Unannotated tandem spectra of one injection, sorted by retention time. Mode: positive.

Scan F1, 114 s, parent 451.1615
184.0639[100]  268.1042[19]  136.0619[18]  104.1074[7]

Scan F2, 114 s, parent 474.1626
206.0459[100]  136.0615[15]  334.0691[12]  334.1483[4]  271.2289[4]  89.1222[4]  448.2086[4]  271.2034[3]  423.7256[3]  281.3278[3]  278.0098[3]  307.3141[3]  127.8527[3]  305.3278[3]

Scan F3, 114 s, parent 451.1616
184.0639[100]  268.1040[18]  136.0619[17]  104.1074[7]

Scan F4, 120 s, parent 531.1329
531.1309[100]  369.0791[60]  347.0944[10]  333.9974[8]  333.9611[6]  421.5043[5]  185.0417[4]  265.9639[4]  475.3620[4]  153.0180[3]  454.9372[3]  79.1055[3]  261.2874[3]  312.8470[3]

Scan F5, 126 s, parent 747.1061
401.0157[100]  368.9901[84]  334.0092[16]  400.0096[13]  234.9899[10]  334.0458[8]  379.0280[7]  266.9591[7]  529.7023[7]  302.9612[6]  271.1512[6]  482.0671[6]  427.8947[5]  334.0701[5]

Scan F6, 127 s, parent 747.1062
401.0162[100]  368.9906[63]  400.0077[14]  334.0045[12]  234.9904[9]  334.0402[9]  379.0327[8]  334.9856[8]  432.4944[6]  359.9524[5]  432.4221[5]  395.8956[5]  210.9369[4]  97.9015[4]

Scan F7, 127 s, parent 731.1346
403.0552[100]  237.0280[45]  219.0178[35]  385.0443[34]  353.0183[20]  537.0519[17]  363.0604[7]  337.0232[7]  201.0067[6]  259.0128[5]  371.0281[5]  355.0372[4]  378.0822[4]  547.0914[4]

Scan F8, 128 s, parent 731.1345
403.0555[100]  219.0178[45]  237.0285[44]  385.0438[42]  353.0190[25]  537.0554[19]  334.0289[16]  363.0602[11]  333.9905[9]  337.0232[9]  334.0980[6]  271.1951[6]  326.9299[6]  105.9511[5]

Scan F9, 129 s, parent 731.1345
403.0549[100]  237.0277[52]  385.0435[50]  219.0174[37]  353.0177[30]  334.0414[21]  537.0549[16]  334.0002[9]  371.0303[8]  363.0612[8]  341.2396[7]  337.0243[7]  651.2874[7]  254.2115[6]

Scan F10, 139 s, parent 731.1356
403.0562[100]  385.0443[56]  237.0279[47]  353.0184[31]  219.0177[30]  334.0900[17]  537.0569[16]  334.0494[15]  367.0100[13]  363.0611[11]  234.9909[10]  337.0222[10]  548.6851[10]  550.6877[8]

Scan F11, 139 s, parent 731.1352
403.0546[100]  385.0426[49]  219.0178[39]  237.0283[39]  353.0167[34]  334.0524[25]  537.0549[21]  363.0592[11]  659.0143[9]  148.9459[8]  334.2385[8]  82.9292[8]  713.2685[8]  337.0216[8]

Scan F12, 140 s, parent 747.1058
401.0155[100]  368.9907[63]  400.0083[13]  234.9911[8]  379.0308[6]  298.9821[5]  409.4502[5]  315.9070[5]  172.1919[4]

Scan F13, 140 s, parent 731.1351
403.0545[100]  385.0450[50]  219.0175[48]  237.0280[46]  353.0181[34]  537.0555[15]  201.0070[10]  363.0593[9]  699.1105[8]  371.0296[8]  547.0923[7]  667.7045[7]  274.7126[6]  447.0907[6]

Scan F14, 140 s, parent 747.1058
401.0161[100]  368.9902[71]  400.0083[14]  234.9904[9]  334.9829[8]  379.0321[8]  266.9575[6]  403.0146[5]  298.9831[5]  565.9573[5]  290.9575[5]  673.8221[4]

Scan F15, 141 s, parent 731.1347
403.0554[100]  237.0288[58]  385.0433[54]  219.0178[49]  353.0177[33]  537.0564[20]  371.0289[13]  337.0243[11]  363.0611[10]  343.0403[7]  201.0072[7]  547.1023[6]  279.0389[5]  217.1242[5]

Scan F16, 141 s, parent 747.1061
401.0161[100]  368.9905[76]  400.0097[15]  234.9901[13]  379.0333[8]  334.9870[6]  278.9595[5]  473.1568[5]  302.9585[5]  597.3613[5]  276.9998[5]  424.8365[5]  63.0167[3]

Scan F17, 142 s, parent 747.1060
401.0161[100]  368.9907[77]  234.9898[11]  400.0109[10]  379.0325[8]  266.9582[6]  334.9855[5]  667.0580[4]  231.8605[4]  311.0293[4]  162.0148[3]  167.0960[3]  79.8715[3]

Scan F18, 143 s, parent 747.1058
401.0162[100]  368.9907[59]  334.0305[11]  400.0075[9]  234.9906[7]  379.0344[7]  334.9880[6]  670.4614[5]  334.0875[4]  333.9964[4]  271.1812[4]  298.9838[4]  65.9711[3]  164.8408[3]

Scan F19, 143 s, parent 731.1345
403.0551[100]  385.0443[65]  237.0287[57]  353.0186[41]  219.0175[34]  537.0554[19]  363.0594[13]  337.0239[9]  201.0071[9]  547.0959[7]  301.0201[6]  574.2294[5]  186.1398[5]  648.7168[5]

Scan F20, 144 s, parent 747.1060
401.0157[100]  368.9907[62]  400.0081[13]  234.9900[13]  379.0308[7]  302.9574[5]  276.9993[4]  334.9818[4]  358.7218[4]  281.9308[4]  340.9951[3]  366.8443[3]  92.8878[3]  102.8870[3]

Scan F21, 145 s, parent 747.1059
401.0159[100]  368.9906[72]  400.0093[12]  234.9905[10]  379.0333[7]  334.9858[6]  277.0002[5]  266.9601[4]  505.9765[4]  128.8471[4]  302.9592[4]  216.9792[4]  426.9797[4]  256.9763[4]

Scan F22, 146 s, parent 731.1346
403.0545[100]  385.0441[56]  237.0284[46]  219.0178[42]  353.0185[31]  537.0532[18]  363.0592[10]  201.0078[10]  337.0238[9]  371.0277[8]  699.1102[5]  602.4036[4]  143.0014[4]  345.3543[4]

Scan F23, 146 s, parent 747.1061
401.0161[100]  368.9908[73]  400.0071[11]  234.9907[8]  334.9846[8]  277.0018[7]  379.0319[6]  302.9586[6]  216.9791[5]  340.9942[5]  266.9579[4]  298.9838[4]  262.3093[4]  600.7963[4]

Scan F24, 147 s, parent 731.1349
403.0549[100]  237.0282[53]  385.0437[49]  219.0176[43]  353.0175[27]  537.0556[16]  363.0596[12]  699.1114[9]  337.0211[8]  547.0959[5]  201.0080[4]  339.2930[4]  325.0223[4]  604.9952[4]

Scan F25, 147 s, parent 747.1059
401.0162[100]  368.9905[68]  234.9899[12]  400.0085[12]  334.9856[7]  302.9592[6]  379.0330[5]  276.9997[4]  298.9838[4]  216.9792[4]  241.0911[4]  289.0010[4]  266.9572[4]  109.1058[3]

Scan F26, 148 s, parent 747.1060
401.0161[100]  368.9904[78]  400.0099[11]  234.9900[11]  334.9859[7]  266.9588[6]  379.0314[6]  419.0312[4]  276.9982[4]  328.9958[3]  104.0016[3]  340.9951[3]  617.3880[3]  504.3489[3]

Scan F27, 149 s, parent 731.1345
403.0544[100]  385.0439[60]  237.0281[48]  219.0179[38]  353.0171[26]  537.0532[16]  363.0604[14]  699.1043[11]  334.0352[11]  333.9920[9]  371.0272[7]  337.0222[6]  357.0467[6]  201.0069[6]

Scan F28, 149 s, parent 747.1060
401.0158[100]  368.9904[70]  400.0104[15]  234.9898[13]  379.0352[6]  298.9854[5]  334.9846[5]  277.0004[4]  302.9576[4]  148.8616[3]

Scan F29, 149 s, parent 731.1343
403.0550[100]  385.0445[61]  237.0277[48]  219.0174[40]  353.0187[34]  537.0559[15]  371.0276[9]  337.0247[8]  363.0615[7]  547.0972[6]  699.1096[6]  357.0440[5]  441.0509[5]  201.0078[5]

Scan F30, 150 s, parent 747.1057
401.0166[100]  368.9904[76]  400.0087[15]  234.9903[14]  334.9847[10]  379.0319[7]  340.9947[5]  266.9591[4]  198.9684[4]  584.7269[4]  374.1924[4]  298.9842[4]  282.1094[4]  98.0985[4]

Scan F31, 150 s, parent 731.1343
403.0547[100]  385.0440[68]  219.0177[51]  237.0281[49]  353.0167[28]  537.0552[23]  334.0049[13]  363.0578[12]  371.0282[11]  337.0214[9]  699.1085[8]  333.9669[7]  547.0939[5]  201.0082[5]

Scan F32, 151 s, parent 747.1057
401.0162[100]  368.9903[79]  234.9900[13]  400.0080[11]  379.0322[6]  334.9821[5]  276.9996[5]  580.9494[4]  216.9777[4]  374.7890[4]  463.6653[4]  285.8558[4]  229.7389[3]  75.8907[3]

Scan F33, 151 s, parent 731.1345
403.0548[100]  237.0282[62]  385.0440[56]  219.0173[35]  353.0179[31]  537.0573[20]  363.0591[12]  201.0079[8]  337.0229[7]  371.0277[6]  508.8806[6]  335.0086[5]  426.0648[5]  485.7888[4]

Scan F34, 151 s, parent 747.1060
401.0163[100]  368.9901[75]  400.0087[14]  334.0057[13]  234.9901[10]  334.9841[10]  379.0323[10]  333.9687[7]  276.9988[5]  670.0608[5]  502.5890[5]  198.9672[5]  483.2001[5]  258.7343[4]

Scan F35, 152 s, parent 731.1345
403.0550[100]  385.0446[66]  237.0280[44]  353.0180[34]  219.0180[34]  537.0526[16]  363.0595[10]  371.0288[7]  337.0216[7]  337.6893[5]  445.0574[5]  392.9918[4]  259.1447[4]  98.9759[4]

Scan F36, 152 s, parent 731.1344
403.0549[100]  385.0443[56]  237.0282[44]  219.0178[38]  353.0172[33]  537.0549[17]  337.0238[11]  363.0601[8]  371.0301[8]  442.1961[5]  636.0204[5]  408.4664[5]  479.5478[5]  330.7834[5]

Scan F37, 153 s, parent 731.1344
403.0547[100]  385.0450[58]  237.0282[49]  219.0179[39]  353.0179[23]  537.0536[15]  547.0927[9]  371.0300[7]  302.0303[7]  699.1013[6]  363.0626[5]  142.1396[5]  121.1101[5]  238.0779[5]

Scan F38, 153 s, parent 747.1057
401.0157[100]  368.9901[73]  334.0052[17]  400.0085[14]  333.9654[9]  234.9901[8]  334.0620[8]  471.6753[6]  421.5076[6]  334.9857[6]  417.8294[6]  297.2802[5]

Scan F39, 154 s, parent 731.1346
403.0553[100]  385.0436[52]  237.0290[45]  219.0171[26]  353.0178[21]  537.0565[17]  363.0614[12]  547.0966[9]  371.0259[8]  337.0221[8]  403.0026[7]  699.1199[6]  323.8264[6]  387.8748[6]

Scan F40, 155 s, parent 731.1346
403.0553[100]  385.0439[66]  237.0277[42]  219.0178[37]  353.0178[26]  537.0550[17]  371.0282[15]  429.9839[7]  725.0184[7]  432.0711[7]  257.0555[6]  246.9078[6]  106.8599[6]  62.9822[5]

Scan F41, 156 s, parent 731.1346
403.0547[100]  385.0455[53]  237.0279[39]  219.0179[31]  353.0189[31]  537.0562[19]  371.0270[9]  699.0956[9]  355.1902[8]  301.0259[8]  315.3608[7]  96.9410[7]  58.8994[5]

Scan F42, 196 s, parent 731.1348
403.0555[100]  385.0446[51]  237.0278[39]  219.0172[34]  353.0185[29]  537.0532[23]  363.0578[14]  337.0242[10]  371.0268[7]  547.0952[7]  255.0371[6]  221.1654[6]  650.8028[6]  158.0339[5]

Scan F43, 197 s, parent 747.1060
401.0164[100]  368.9904[69]  400.0081[14]  234.9899[8]  334.9832[7]  379.0333[6]  340.9961[4]  638.5876[4]  353.2350[4]  358.9355[4]  216.9805[4]  266.9586[3]

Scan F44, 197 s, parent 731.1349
403.0549[100]  385.0443[60]  237.0284[43]  219.0179[40]  353.0179[31]  537.0568[20]  363.0590[10]  371.0288[9]  337.0226[8]  301.0234[6]  201.0078[6]  699.1089[5]  357.0501[5]  547.0961[4]

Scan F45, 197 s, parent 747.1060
401.0163[100]  368.9904[77]  234.9892[13]  400.0092[11]  334.9842[8]  302.9588[6]  379.0323[6]  266.9590[4]  298.9832[3]  419.0269[3]  340.9938[3]  301.0020[3]  278.9611[3]  322.9841[2]

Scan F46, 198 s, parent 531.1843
531.1904[100]  185.0448[11]  347.0949[11]  334.0122[5]  334.0483[5]  153.0186[4]  369.0801[3]  266.8901[3]  461.0921[2]  476.2204[2]  374.2589[2]  502.5694[2]  77.1080[2]  119.8998[2]

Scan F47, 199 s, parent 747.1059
401.0160[100]  368.9904[73]  234.9903[11]  400.0083[10]  379.0327[8]  334.9846[8]  266.9581[5]  277.0023[5]  340.9969[4]  302.9596[4]  310.9848[3]  301.0010[3]  298.9833[3]  216.9795[2]

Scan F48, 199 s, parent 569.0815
403.0550[100]  237.0284[98]  219.0174[85]  353.0179[45]  385.0450[45]  337.0232[23]  188.0705[16]  205.0978[11]  334.0580[11]  201.0077[10]  371.0283[10]  402.1404[8]  237.0057[6]  334.0937[6]

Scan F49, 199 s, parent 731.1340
403.0548[100]  385.0442[59]  237.0282[44]  219.0177[43]  353.0179[30]  537.0552[20]  363.0596[10]  337.0237[9]  371.0284[9]  201.0063[6]  547.0950[6]  699.1102[5]  325.0231[3]  357.0490[3]

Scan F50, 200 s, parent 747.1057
401.0163[100]  368.9904[75]  234.9902[12]  400.0090[8]  379.0321[7]  334.9847[7]  302.9584[5]  277.0009[5]  310.9846[4]  266.9591[4]  340.9954[4]  216.9795[3]  298.9832[3]  308.9702[2]

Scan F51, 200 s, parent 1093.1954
401.0159[100]  368.9897[40]  400.0085[34]  379.0314[9]  746.2850[4]  234.9904[3]  792.9221[3]  791.6926[3]  334.0430[3]  92.1243[2]

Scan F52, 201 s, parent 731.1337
403.0550[100]  385.0442[49]  237.0281[48]  219.0178[45]  353.0181[30]  537.0554[18]  363.0598[11]  337.0229[8]  371.0285[6]  201.0068[6]  699.1072[5]  547.0961[4]  301.0222[4]  325.0227[3]

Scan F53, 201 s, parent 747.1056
401.0164[100]  368.9904[75]  234.9901[11]  400.0096[11]  334.9848[8]  379.0322[7]  302.9597[6]  277.0010[5]  266.9586[4]  340.9950[4]  298.9836[3]  216.9795[3]  198.9690[3]  308.9692[3]

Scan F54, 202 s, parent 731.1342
403.0550[100]  385.0443[51]  237.0285[50]  219.0177[39]  353.0179[29]  537.0549[16]  363.0608[10]  337.0220[7]  699.1111[6]  371.0288[6]  201.0076[6]  547.0959[5]  375.0585[3]  421.0634[3]

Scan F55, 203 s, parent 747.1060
401.0161[100]  368.9904[62]  234.9897[13]  379.0320[10]  400.0110[9]  298.9847[7]  636.8409[7]  230.0516[7]  427.0744[6]  141.1302[6]

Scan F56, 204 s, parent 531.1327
531.1272[100]  347.0940[25]  203.0527[20]  334.0512[15]  334.0092[9]  367.2916[7]  358.3084[6]  335.7830[5]  118.0495[5]

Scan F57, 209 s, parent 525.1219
525.1208[100]  153.0188[13]  341.0822[11]  521.8308[5]  202.1268[4]  344.3892[4]  79.0564[4]  141.8203[4]

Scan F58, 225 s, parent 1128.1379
277.0342[100]  303.0139[67]  941.0903[49]  221.0082[32]  477.0305[32]  109.0284[19]  193.0138[11]  621.0743[10]  449.0362[9]  81.0340[7]  459.0200[7]  153.0186[7]  239.0194[5]  321.0251[5]

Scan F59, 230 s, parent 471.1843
425.1488[100]  234.0880[22]  259.0792[20]  441.1724[16]  335.2275[10]

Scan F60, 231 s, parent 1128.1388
277.0345[100]  303.0137[67]  941.0909[47]  221.0085[28]  477.0286[26]  109.0284[15]  621.0712[14]  193.0133[13]  81.0341[10]  153.0179[9]  459.0203[8]  449.0346[5]  321.0237[5]  127.0393[4]

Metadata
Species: Carpinus betulus
Instrument: Orbitrap Fusion
Setting: botanical garden, adult live plants
Material: stem
Project: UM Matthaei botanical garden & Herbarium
